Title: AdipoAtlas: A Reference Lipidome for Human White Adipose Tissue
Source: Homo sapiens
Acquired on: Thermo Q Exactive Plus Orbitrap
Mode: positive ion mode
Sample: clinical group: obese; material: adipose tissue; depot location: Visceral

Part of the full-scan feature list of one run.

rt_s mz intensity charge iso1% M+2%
530 562.344 6.2e5 2 47 -
530 222.005 6.1e5 - - -
530 530.359 4.8e5 1 31 -
531 175.098 7.5e5 - - -
533 151.098 1.6e6 - - -
533 166.086 1.7e6 - - -
535 165.077 1.7e6 1 7 -
535 175.098 9.0e5 - - -
535 223.064 7.7e5 - - -
535 202.109 5.8e5 1 12 -
536 157.975 2.5e6 - - -
536 446.260 3.1e6 1 20 3
536 628.383 2.2e6 - - -
536 451.215 8.6e5 1 19 -
536 186.995 5.2e5 - - -
536 211.013 5.0e5 - - -
537 214.085 6.3e5 - - -
540 628.885 1.1e6 - - -
540 151.098 1.4e6 - - -
540 154.098 6.9e5 1 8 -
542 268.999 5.1e5 - - -
544 161.082 1.8e6 - - -
544 152.082 1.0e6 - - -
544 175.098 8.9e5 - - -
544 202.109 6.2e5 - - -
544 167.093 6.1e5 - - -
544 177.114 5.5e5 - - -
544 156.077 4.7e5 - - -
545 718.549 9.4e5 1 40 -
545 291.236 2.9e6 1 14 -
545 165.051 2.1e6 1 7 14
545 650.396 1.3e6 2 62 -
545 158.013 1.2e6 - - -
545 166.086 1.1e6 - - -
545 159.970 1.0e6 - - -
545 199.999 9.3e5 1 7 16
545 180.979 8.7e5 - - -
545 199.039 7.9e5 - - -
545 175.985 6.9e5 - - -
545 584.357 6.8e5 2 58 -
545 158.973 5.9e5 - - -
545 158.154 5.3e5 - - -
545 222.005 5.2e5 - - -
545 211.013 5.1e5 - - -
545 171.149 4.7e5 1 12 -
546 153.114 1.7e6 - - -
546 151.098 1.4e6 - - -
546 175.098 8.6e5 - - -
547 152.082 8.9e5 - - -
547 177.077 4.9e5 - - -
548 223.064 6.2e5 1 8 -
548 161.082 1.7e6 - - -
548 165.077 1.6e6 1 8 -
548 179.093 1.2e6 - - -
548 175.098 8.6e5 - - -
549 165.114 6.4e5 - - -
550 200.997 1.8e6 - - -
550 166.086 8.2e5 - - -
551 175.098 7.5e5 - - -
552 153.114 1.3e6 - - -
553 628.383 2.1e6 2 59 -
553 650.396 1.7e6 2 54 -
553 166.086 8.6e5 - - -
553 199.189 7.7e5 - - -
553 584.357 6.6e5 2 52 -
553 222.005 6.2e5 - - -
553 496.340 5.0e5 - - -
553 301.285 4.9e5 1 20 -
554 151.098 1.3e6 - - -
555 165.077 1.3e6 - - -
555 161.082 1.3e6 - - -
555 152.082 8.5e5 - - -
555 175.098 6.7e5 1 14 -
555 177.077 4.7e5 1 9 -
556 231.116 2.4e6 - - -
557 157.975 2.7e6 - - -
557 158.013 1.2e6 1 5 -
557 159.970 1.0e6 - - -
557 180.979 8.1e5 - - -
557 175.985 7.4e5 - - -
557 166.086 6.8e5 - - -
557 158.973 6.0e5 - - -
557 211.013 5.1e5 - - -
557 158.154 5.1e5 1 10 -
557 165.051 2.2e6 - - -
557 628.885 1.4e6 - - -
557 199.999 8.9e5 - - -
557 199.039 8.5e5 - - -
557 629.386 4.9e5 - - -
558 161.082 1.4e6 - - -
558 175.098 6.5e5 - - -
558 223.064 5.1e5 - - -
559 157.975 2.7e6 - - -
560 186.996 4.6e5 - - -
560 650.396 2.1e6 2 62 -
560 628.383 1.8e6 - - -
560 165.114 7.6e5 - - -
560 222.055 5.6e5 - - -
560 268.999 5.3e5 - - -
560 495.241 4.8e5 - - -
